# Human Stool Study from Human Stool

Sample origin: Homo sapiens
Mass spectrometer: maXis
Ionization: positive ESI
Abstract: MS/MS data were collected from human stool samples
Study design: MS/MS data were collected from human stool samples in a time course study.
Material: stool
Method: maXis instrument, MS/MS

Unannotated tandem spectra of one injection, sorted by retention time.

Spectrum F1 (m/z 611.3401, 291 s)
strong (>30%): 345.1761 470.2585 486.2538 611.3312
medium (5-30%): 133.0836 155.0686 166.0838 177.1131 195.1245 344.1672 346.1792 471.2596 487.2587 608.8017

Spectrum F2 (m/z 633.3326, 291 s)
strong (>30%): 633.3307
medium (5-30%): 129.1185 133.0832 177.1072 229.1511 243.1186 261.1248 349.1807 393.2106 437.2274 481.2560 630.3189 630.8234 631.3218

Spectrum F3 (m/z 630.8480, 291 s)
strong (>30%): 133.0865 155.0672 177.1080 229.1522 230.1566 272.1711 305.1505 331.1820 349.1814 393.2021 394.2077 437.2275 481.2589 521.2474

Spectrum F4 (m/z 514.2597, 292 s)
strong (>30%): 229.1528 514.2652
medium (5-30%): 105.0710 136.0774 153.0639 159.0945 164.0665 191.1120 207.1131 227.1761 299.0828 359.1136 372.1154 372.1576

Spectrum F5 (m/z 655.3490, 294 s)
strong (>30%): 655.3457
medium (5-30%): 133.0845 155.0687 217.1050 481.2552 652.3397 652.8399 653.3401
weak (<5%): 137.0583 305.1471 343.1373 437.2305 526.3079 653.8472

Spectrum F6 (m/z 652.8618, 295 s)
strong (>30%): 133.0846 151.0349 208.0961 217.1020 228.1272 229.1544 243.1196 261.1300 305.1532 349.1765 393.2061 437.2292 481.2637 525.2872

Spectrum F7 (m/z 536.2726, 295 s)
strong (>30%): 536.2742
medium (5-30%): 130.0652 159.0867 195.0678 229.1209 243.1302 258.1339 312.1510 315.1727 352.1163 375.0633 393.2147 533.2582 533.7744

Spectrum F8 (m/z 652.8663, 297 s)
strong (>30%): 120.0797 129.0512 133.0840 155.0702 177.1105 201.1135 217.1045 221.1364 280.1130 287.1451 305.1624 393.2071 437.2240 481.2540

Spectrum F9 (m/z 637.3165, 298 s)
strong (>30%): 343.1615 344.1693 637.3170
medium (5-30%): 345.1724 346.1766 469.2558 470.2559 510.2069 512.2384 513.2366
weak (<5%): 120.0820 166.0513 215.1294 468.2393

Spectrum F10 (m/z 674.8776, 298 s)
strong (>30%): 133.0842 177.1117 215.1375 233.0676 243.1200 305.1538 349.1796 393.2041 437.2318 481.2555 525.2797
medium (5-30%): 111.0439 287.1525 482.2610

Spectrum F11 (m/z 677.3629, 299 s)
strong (>30%): 677.3591
medium (5-30%): 133.0836 239.1510 305.1551 349.1775 393.2026 481.2603 525.2880 674.3481 674.8479 675.3578
weak (<5%): 261.1268 437.2336 569.3174

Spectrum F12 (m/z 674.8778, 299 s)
strong (>30%): 131.0685 133.0859 177.1124 217.1049 239.1416 261.1278 305.1516 349.1811 350.1800 393.2058 437.2308 438.2360 481.2609 525.2837

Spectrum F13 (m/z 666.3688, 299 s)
strong (>30%): 120.0787 133.0839 175.0962 177.1098 229.1492 276.1586 349.1756 394.2205 437.2327 438.2305 466.2447 481.2569 525.2870
medium (5-30%): 664.3712

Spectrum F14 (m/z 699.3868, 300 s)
strong (>30%): 127.0748 133.0857 175.0961 177.1107 243.1245 305.1488 349.1810 393.2064 437.2347 482.2711 696.3625 696.8680 697.3636 697.8676

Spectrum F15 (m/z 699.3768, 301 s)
strong (>30%): 699.3738
medium (5-30%): 133.0862 696.3668 696.8661 697.3713
weak (<5%): 155.0691 177.1099 261.1282 305.1536 393.2080 437.2347 481.2576 525.2863 697.8599

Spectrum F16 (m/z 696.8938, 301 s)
strong (>30%): 133.0847 177.1106 349.1778 437.2336 481.2599 525.2866 569.3077
medium (5-30%): 155.0683 173.0729 243.1218 261.1281 287.1503 305.1544 393.2067

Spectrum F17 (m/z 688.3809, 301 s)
strong (>30%): 133.0854 177.1090 261.1275 305.1543 349.1819 393.2068 481.2574 525.2775
medium (5-30%): 166.0838 173.0801 217.0989 221.1084 482.2571 653.3188

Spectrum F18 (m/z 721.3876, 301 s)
strong (>30%): 721.3857
medium (5-30%): 133.0865 155.0696 163.0723 177.1068 221.1341 225.1142 287.1441 305.1615 393.2113 526.2848 718.3779 718.8843 719.3786

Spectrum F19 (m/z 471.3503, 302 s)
strong (>30%): 199.1782 345.1762
medium (5-30%): 126.0911 166.0850 180.0995 207.0670 227.1752 245.1851 272.1491 277.0930 285.1573 346.1282 346.1837 393.2038

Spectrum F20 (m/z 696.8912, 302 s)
strong (>30%): 133.0859 177.1105 305.1544 393.2097 437.2333 481.2586 525.2820 569.3069
medium (5-30%): 95.0503 144.0757 155.0739 239.1417 261.1276 349.1805

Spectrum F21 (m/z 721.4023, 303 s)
strong (>30%): 133.0845 177.1109 393.2101 718.3799 718.8694 719.3876
medium (5-30%): 137.0602 138.0641 144.0737 155.0685 221.1300 305.1536 349.1815 481.2617

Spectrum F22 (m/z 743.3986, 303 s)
strong (>30%): 743.3989
medium (5-30%): 120.0805 126.0567 133.0854 167.0842 305.1610 349.1782 393.2082 437.2317 481.2530 526.2795 740.3793 740.8934 741.3928

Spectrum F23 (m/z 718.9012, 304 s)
strong (>30%): 133.0847 177.1104 261.1301 437.2277 481.2608 525.2826
medium (5-30%): 173.0764 221.1349 287.1471 305.1576 331.1699 349.1824 393.2036 482.2653

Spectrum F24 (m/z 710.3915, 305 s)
strong (>30%): 120.0793 133.0852 137.0583 144.0724 177.1102 226.1126 305.1545 349.1776 393.2050 437.2313 438.2268 481.2503 613.3281
medium (5-30%): 111.0401

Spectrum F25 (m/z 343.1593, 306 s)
strong (>30%): 188.1612 343.1580
medium (5-30%): 108.0560 125.0965 130.0635 163.0729 202.2092 213.1879 234.0397 279.0693 295.1504 297.1494 316.0485 341.2445

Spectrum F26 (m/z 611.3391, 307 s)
strong (>30%): 344.1702 468.2447 469.2494 593.3290
medium (5-30%): 180.1003 301.1516 329.1476 343.1616 345.1741 470.2503 486.2598 594.3313 595.3351 611.3384

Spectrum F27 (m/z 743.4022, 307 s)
strong (>30%): 743.3987
medium (5-30%): 133.0857 177.1112 305.1514 353.1829 393.2090 437.2333 481.2601 525.2866 740.3887 740.8961 741.3972 741.9000
weak (<5%): 349.1796

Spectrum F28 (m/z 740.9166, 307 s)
strong (>30%): 133.0851 177.1111 199.0940 243.1211 305.1569 349.1825 393.2070 481.2590 569.3027
medium (5-30%): 155.0714 173.0768 239.1450 331.1680 437.2340

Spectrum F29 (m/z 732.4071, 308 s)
strong (>30%): 133.0850 177.1115 265.1295 305.1585 393.2069 437.2336 438.2337 481.2577 525.2828 569.3132
medium (5-30%): 155.0683 166.0898 349.1808 613.3271

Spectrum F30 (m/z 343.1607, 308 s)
strong (>30%): 145.0485 163.0726 200.1986 209.1368 216.1903 227.0624 245.1497 253.0949 279.1142 325.1462 326.1266 327.1231 341.1476 343.1605

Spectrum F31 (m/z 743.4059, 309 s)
strong (>30%): 743.4017
medium (5-30%): 133.0853 137.0599 155.0683 177.1115 287.1509 327.2009 349.1819 393.2082 437.2345 525.2876 740.3907 740.8950 741.3936

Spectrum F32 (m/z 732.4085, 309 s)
strong (>30%): 133.0849 210.1145 233.1613 243.1207 244.1292 261.1272 261.1576 349.1757 374.1725 437.2359 481.2634 507.2700 525.2832 526.2839

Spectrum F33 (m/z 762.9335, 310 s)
strong (>30%): 133.0854 177.1121 349.1840 437.2353 525.2891 569.3187
medium (5-30%): 113.0599 173.0804 197.1218 244.1286 261.1266 393.2073 481.2561 613.3301

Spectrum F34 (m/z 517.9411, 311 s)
strong (>30%): 144.0737 177.1119 210.1078 233.0664 251.0803 261.1250 277.0929 349.1786 393.2093 437.2309 481.2593 515.9358 516.2706 517.9344

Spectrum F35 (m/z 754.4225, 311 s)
strong (>30%): 133.0862 177.1111 261.1306 287.1440 305.1519 371.2286 393.2097 437.2363 481.2574 525.2860 526.2850 569.3081 657.3683
medium (5-30%): 157.0863

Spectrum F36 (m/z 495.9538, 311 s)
strong (>30%): 475.3571
medium (5-30%): 109.0633 111.0436 120.0823 128.0708 129.0970 133.0848 137.0589 177.1109 271.1336 401.2033 474.3459 476.3614 477.3674

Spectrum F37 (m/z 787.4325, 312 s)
strong (>30%): 787.4268
medium (5-30%): 111.0438 133.0847 177.1131 188.1021 221.1348 331.1732 393.2040 437.2378 481.2570 525.2830 784.4191 784.9265 785.4175

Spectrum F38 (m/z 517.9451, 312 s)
strong (>30%): 120.0828 129.1031 133.0861 144.0773 196.1051 305.1560 341.2370 349.1801 393.2072 437.2298 481.2607 515.9373 516.2681 517.9388

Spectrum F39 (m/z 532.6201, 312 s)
strong (>30%): 133.0883 207.0525 233.0686 261.1289 262.1230 321.1166 349.1792 393.2107 437.2345 481.2557 525.2849 530.6077 530.9383 532.6133

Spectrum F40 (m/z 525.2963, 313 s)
strong (>30%): 120.0820 132.1047 133.0858 137.0584 157.0825 177.1112 205.1287 229.1504 261.1308 305.1549 349.1772 393.2097 481.2591 511.7611

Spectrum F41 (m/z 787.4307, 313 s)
strong (>30%): 787.4278
medium (5-30%): 133.0855 137.0602 177.1127 349.1839 437.2305 463.2538 481.2592 525.2844 784.4183 784.9269 785.4277
weak (<5%): 178.1150 375.2017

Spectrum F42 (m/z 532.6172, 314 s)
strong (>30%): 133.0854 177.1079 349.1833 393.2111 438.2318 481.2621 525.2877 530.6110 530.9437 532.6170
medium (5-30%): 305.1594 437.2349 482.2572 523.2573

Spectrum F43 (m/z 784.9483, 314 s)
strong (>30%): 133.0858 177.1126 393.2084 437.2306 525.2852 613.3316
medium (5-30%): 173.1306 175.0961 261.1299 305.1541 349.1843 481.2617 526.2976 569.3167

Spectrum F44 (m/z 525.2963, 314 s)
strong (>30%): 102.0688 124.0797 133.0865 139.0922 150.0847 155.0692 155.1022 166.0863 177.1098 261.1328 393.2095 481.2631
medium (5-30%): 175.0859 233.0731

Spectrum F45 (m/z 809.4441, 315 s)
strong (>30%): 809.4408
medium (5-30%): 133.0867 144.0717 177.1117 305.1531 331.1754 393.2051 437.2328 481.2588 525.2868 806.4308 806.9339 807.4370
weak (<5%): 419.2300

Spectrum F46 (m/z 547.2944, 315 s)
strong (>30%): 133.0846 251.0780 305.1548 393.2054 437.2338 481.2585 482.2598 525.2896 545.2838 545.6154 547.2900
medium (5-30%): 233.0672 265.1354 277.0899

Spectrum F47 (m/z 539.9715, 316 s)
strong (>30%): 133.0852 177.1120 349.1796 393.2051 437.2345 481.2631 525.2849
medium (5-30%): 111.0424 136.0755 144.0787 199.1058 210.1117 221.1365 326.1518

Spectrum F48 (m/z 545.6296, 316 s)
strong (>30%): 129.1027 133.0878 189.0397 261.1323 277.0947 305.1560 321.1228 349.1816 393.2086 437.2343 438.2441 481.2612 482.2698 525.2883

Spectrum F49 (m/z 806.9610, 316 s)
strong (>30%): 133.0861 177.1109 243.1194 261.1279 265.1671 305.1588 349.1818 393.2066 437.2342 481.2590 525.2858 569.3116 613.3334 657.3628

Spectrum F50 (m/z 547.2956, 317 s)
strong (>30%): 133.0876 177.1147 180.1017 349.1843 393.2061 437.2322 481.2645 525.2877 545.6226 547.2935
medium (5-30%): 120.0805 305.1548 321.1241 438.2488

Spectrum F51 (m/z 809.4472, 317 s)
strong (>30%): 133.0859 809.4422
medium (5-30%): 177.1140 199.0941 221.1379 283.1678 305.1546 349.1804 375.1960 393.1985 437.2337 481.2604 525.2919 806.4287

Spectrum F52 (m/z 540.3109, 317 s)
strong (>30%): 133.0868 137.0597 151.0972 177.1093 437.2354 481.2632
medium (5-30%): 99.0445 111.0464 155.0678 173.0809 199.1025 283.1753 287.1434 525.2863

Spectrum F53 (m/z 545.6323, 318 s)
strong (>30%): 133.0856 349.1831 393.2074 437.2361 481.2609 525.2887 545.6340
medium (5-30%): 112.0486 144.0781 261.1327 305.1546 438.2410 479.2363 526.2922

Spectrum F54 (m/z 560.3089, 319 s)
strong (>30%): 133.0871 177.1127 180.1021 283.1732 305.1609 349.1827 393.2040 437.2382 481.2603 525.2865
medium (5-30%): 217.1063 526.2888 537.2518 545.6228

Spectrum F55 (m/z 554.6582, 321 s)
strong (>30%): 133.0877 177.1104
medium (5-30%): 95.0510 102.0673 113.0568 134.0887 155.0720 175.0915 195.1161 243.1240 305.1572 458.3689 480.7262 525.2643

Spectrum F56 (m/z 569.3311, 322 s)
strong (>30%): 111.0447 133.0876 144.0783 177.1113 229.1535 481.2637
medium (5-30%): 113.0625 124.0795 134.0888 137.0622 153.0579 175.0985 437.2347 525.2876

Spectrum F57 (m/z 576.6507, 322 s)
strong (>30%): 111.0465 133.0850 144.0780 177.1150 345.1687 349.1836 393.2107 394.2148 437.2339 481.2579 525.2869 569.3141 574.9700 576.6439

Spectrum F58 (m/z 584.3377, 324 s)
strong (>30%): 102.0688 111.0450 133.0859 155.0710 177.1156 349.1826 437.2370 481.2622 525.2858 569.3166
medium (5-30%): 261.1262 331.1693 456.2804 467.2250

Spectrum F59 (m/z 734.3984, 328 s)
strong (>30%): 166.0519 169.1345 197.1279 199.1083 227.1000 245.1289 265.1200 296.1977 326.1680 342.1785 395.2640 491.2139 492.3225 583.3242

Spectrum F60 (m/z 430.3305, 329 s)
strong (>30%): 430.3284
medium (5-30%): 128.0711 143.0726 145.1050 147.1141 161.1317 240.0252 251.1752 273.2270 313.1139 317.1152 326.1400 415.2501 426.2586

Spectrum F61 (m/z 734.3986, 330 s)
strong (>30%): 166.0510 169.1298 197.1275 199.1057 227.1021 265.1236 296.1964 455.2645 491.2141 583.3248
medium (5-30%): 181.0908 326.1677 492.2185 601.2460

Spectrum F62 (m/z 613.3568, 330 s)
strong (>30%): 133.0863 147.0437
medium (5-30%): 102.0676 127.0704 202.0816 287.0528 308.0260 309.0353 331.0738 344.1752 361.0175 468.2482 492.2448 508.2126

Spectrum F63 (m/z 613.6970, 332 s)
strong (>30%): 120.0790 133.0862 147.0437 177.1096 191.1169 202.0855 283.0605 287.0530 309.0357 331.0791 381.1618 468.2435 475.1624 492.2488

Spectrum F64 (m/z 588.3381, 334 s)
strong (>30%): 120.0805 126.0911 132.1019 173.1281 199.1099 299.1753 464.2203 465.2256
medium (5-30%): 209.1000 263.1348 297.1235 313.1530 423.2263 586.2776

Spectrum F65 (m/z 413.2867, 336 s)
strong (>30%): 413.2876
medium (5-30%): 120.0806 141.1041 160.0876 161.1299 172.1126 188.0684 233.1651 257.1241 263.1364 283.1545 323.0624 360.0305 364.1647

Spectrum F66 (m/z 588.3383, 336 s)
strong (>30%): 299.1746
medium (5-30%): 297.1168 300.1774 422.2480 464.2144 466.2324 467.2437
weak (<5%): 173.1296 245.1279 423.2567

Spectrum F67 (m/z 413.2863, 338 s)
strong (>30%): 413.2853
medium (5-30%): 121.0873 126.9879 154.1597 164.9521 165.0576 174.0713 246.0455 272.9956 292.1187 307.1012 322.2410 328.7066 407.1937

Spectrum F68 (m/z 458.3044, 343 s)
strong (>30%): 166.0605 223.1536 251.1484 364.2333 376.1973
medium (5-30%): 147.0802 166.0867 183.1482 211.1452 234.1205 239.1354 308.1331 359.0954 377.2000

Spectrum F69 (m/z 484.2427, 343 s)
strong (>30%): 359.1612
medium (5-30%): 97.0686 152.0705 197.1252 250.2488 271.1404 281.1325 290.2842 295.3136 300.1325 313.1534 331.1679 364.2113 424.2462

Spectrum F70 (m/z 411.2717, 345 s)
strong (>30%): 411.2706
medium (5-30%): 331.0762 351.2502 409.2516
weak (<5%): 181.0983 209.8018 259.1676 260.0099 263.0744 284.1990 335.0870 352.2551 404.1889 408.7270

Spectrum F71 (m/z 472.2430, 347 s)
strong (>30%): 126.0903 287.1390 347.1590 412.2263 472.2407
medium (5-30%): 141.0827 180.1063 185.1276 288.1408 320.1355 329.1482 330.1320 348.1584 414.2391

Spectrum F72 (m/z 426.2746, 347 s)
strong (>30%): 301.1910 302.1927 426.2773
medium (5-30%): 166.0907 173.1388 182.1216 185.1276 187.0963 231.1427 272.1503 284.1555 300.1794 351.1766 424.2921

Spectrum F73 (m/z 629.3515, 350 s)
strong (>30%): 166.0890 196.0979 303.1683 321.1796
medium (5-30%): 150.0905 168.1062 184.0961 210.1094 261.1569 291.1736 304.1696 305.1817 309.1769 377.1689

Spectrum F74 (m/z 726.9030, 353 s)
strong (>30%): 169.1314 197.1292 198.1313 199.1086 227.1015 249.1271 296.1954 326.1704 342.1833 475.2206
medium (5-30%): 150.0580 455.2630 492.3177 583.3242

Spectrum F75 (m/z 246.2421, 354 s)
strong (>30%): 246.2411
medium (5-30%): 106.0866 121.0317 132.0824 141.9933 150.9119 157.0210 157.9989 168.0608 200.1430 202.2196 206.9242 216.0672 228.2330

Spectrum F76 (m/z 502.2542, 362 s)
strong (>30%): 345.1443
medium (5-30%): 150.0898 157.1004 159.1199 170.1569 198.0793 205.1527 265.1958 281.1276 324.8220 331.1591 346.1487 382.3524 466.2625

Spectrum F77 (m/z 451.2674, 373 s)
strong (>30%): 181.0488 451.2663
medium (5-30%): 159.1203 179.0759 180.1019 228.0477 343.1735 347.1423 349.2369 393.2600 408.3328 430.3328 431.3370 448.3010

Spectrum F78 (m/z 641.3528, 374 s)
strong (>30%): 168.1029 275.1735 291.1692
medium (5-30%): 129.1000 148.0746 150.0923 166.0849 169.1054 210.1135 273.1594 292.1754 293.1874 294.1888 335.2000

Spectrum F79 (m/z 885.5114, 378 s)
strong (>30%): 885.5112
medium (5-30%): 137.0650 343.1584 468.2433 469.2579 705.3073 732.8583 759.3533 760.4315 761.4349
weak (<5%): 167.1215 450.7745 635.3419 652.3878

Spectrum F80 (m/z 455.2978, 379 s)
strong (>30%): 455.2981
medium (5-30%): 127.0349 133.1011 157.1068 175.1437 180.1048 215.0719 249.1589 314.1005 344.1620 395.2740 422.2150 448.6966 453.2898

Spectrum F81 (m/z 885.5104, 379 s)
strong (>30%): 885.5129
medium (5-30%): 330.1462 343.1660 454.0896 468.2500 512.2446 593.3333 595.3623 596.3472 615.8519 635.3344 760.4260 761.4376 799.7480

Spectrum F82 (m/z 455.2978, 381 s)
strong (>30%): 455.2981
medium (5-30%): 126.0892 145.1051 150.0927 168.0997 182.0790 218.1557 263.1232 313.2120 339.2304 395.2735 396.2773 453.2826 453.3123

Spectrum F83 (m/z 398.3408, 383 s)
strong (>30%): 398.3412
medium (5-30%): 105.0684 125.0622 130.0593 145.1012 155.0892 168.0712 208.1069 227.1840 278.2825 279.1154 298.0771 313.1935 337.1629

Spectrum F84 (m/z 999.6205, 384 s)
strong (>30%): 173.1316 187.1494 189.1636 201.1620 235.1326 391.2991 393.3211 435.2875 437.3053 438.3075 453.2973 455.3149 481.2938 954.6187

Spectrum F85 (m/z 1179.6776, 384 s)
strong (>30%): 201.1648 391.2990 409.3088 419.2955 435.2846 437.3029 438.3063 451.2859 453.2981 455.3144 456.3171 471.3099 481.2917 499.3032

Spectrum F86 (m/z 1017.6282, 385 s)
strong (>30%): 187.1454 201.1653 235.1338 391.2988 436.2845 437.3039 439.3154 453.3005 455.3188 456.3191 481.2944
medium (5-30%): 247.1649 392.2971 435.2881

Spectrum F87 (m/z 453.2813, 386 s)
strong (>30%): 453.2815
medium (5-30%): 127.0390 133.1052 163.0813 171.1152 173.0631 212.1320 215.2615 239.0955 306.1580 308.6673 393.2629 394.2638 451.2672

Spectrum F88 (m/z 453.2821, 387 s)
strong (>30%): 453.2819
medium (5-30%): 351.2503 393.2599 394.2639 451.2672
weak (<5%): 263.1715 295.1500 346.1846 349.1868 349.2310 352.2480 375.2464 387.0567 395.2721

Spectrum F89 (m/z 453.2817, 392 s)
strong (>30%): 453.2825
medium (5-30%): 351.2491 375.2503 376.2549 393.2622
weak (<5%): 213.1722 259.1259 308.1802 321.1425 345.1746 345.1804 352.2576 369.1807 394.2659

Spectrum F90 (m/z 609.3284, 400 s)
strong (>30%): 168.1012 293.1876 317.1513 484.2448 485.2456 609.3268
medium (5-30%): 150.0921 166.0811 275.1707 301.1575 331.1650 466.2281 468.2485 593.3417

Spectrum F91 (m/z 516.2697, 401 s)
strong (>30%): 345.1447 359.1607 484.2437
medium (5-30%): 152.1058 197.1243 273.1296 346.1507 346.1993 347.1553 360.1620 367.1717 469.2177 485.2552 514.3073
